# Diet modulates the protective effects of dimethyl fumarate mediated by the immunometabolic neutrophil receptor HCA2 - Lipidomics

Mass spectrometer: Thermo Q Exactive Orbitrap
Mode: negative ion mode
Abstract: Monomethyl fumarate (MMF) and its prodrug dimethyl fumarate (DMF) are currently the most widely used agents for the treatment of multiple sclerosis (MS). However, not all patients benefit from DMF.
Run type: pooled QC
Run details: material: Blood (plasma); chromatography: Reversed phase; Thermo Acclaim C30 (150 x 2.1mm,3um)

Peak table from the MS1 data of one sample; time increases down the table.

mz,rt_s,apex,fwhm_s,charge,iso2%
1350.5752,898,5.7e4,27,1,-
1484.5821,898,5.5e4,23,-,-
1412.5360,898,5.3e4,24,1,-
1539.5564,898,3.8e4,24,-,-
665.5070,898,3.8e4,144,-,-
864.6136,900,1.1e5,18,-,-
1527.5210,900,4.6e4,19,1,-
624.5943,900,4.3e4,9,-,-
1471.5705,900,3.6e4,23,-,-
592.5683,902,1.2e5,10,-,-
800.6190,902,5.8e4,26,-,-
655.5646,902,4.2e4,13,-,-
628.5456,902,4.1e4,8,-,-
928.6285,903,1.5e5,26,1,-
638.5738,903,1.3e5,10,1,-
1279.8275,903,9.5e4,10,1,-
840.6137,903,8.3e4,15,1,-
996.6163,903,8.3e4,24,1,-
970.5996,903,8.1e4,17,1,-
1038.5871,903,7.1e4,12,1,-
1780.3120,903,5.4e4,10,1,-
1106.5723,903,5.1e4,14,1,-
1984.2770,903,5.0e4,6,1,-
1713.3284,903,5.0e4,10,-,-
769.6233,903,4.4e4,6,-,-
1174.5595,903,3.6e4,8,1,-
1201.5905,903,3.4e4,11,-,-
2121.2403,903,3.4e4,8,-,-
754.5769,905,2.2e5,12,1,-
902.6118,905,1.3e5,16,1,-
1161.5683,905,8.4e4,32,1,45
1026.5953,905,7.6e4,30,1,-
1064.6037,905,6.2e4,25,1,-
981.6541,905,6.1e4,16,-,-
863.6873,905,5.7e4,14,1,-
1095.5821,905,5.3e4,15,-,-
1457.5634,905,5.0e4,18,-,-
1848.3000,905,4.9e4,10,1,-
1644.3391,905,4.8e4,14,1,-
1186.6180,905,4.8e4,15,-,-
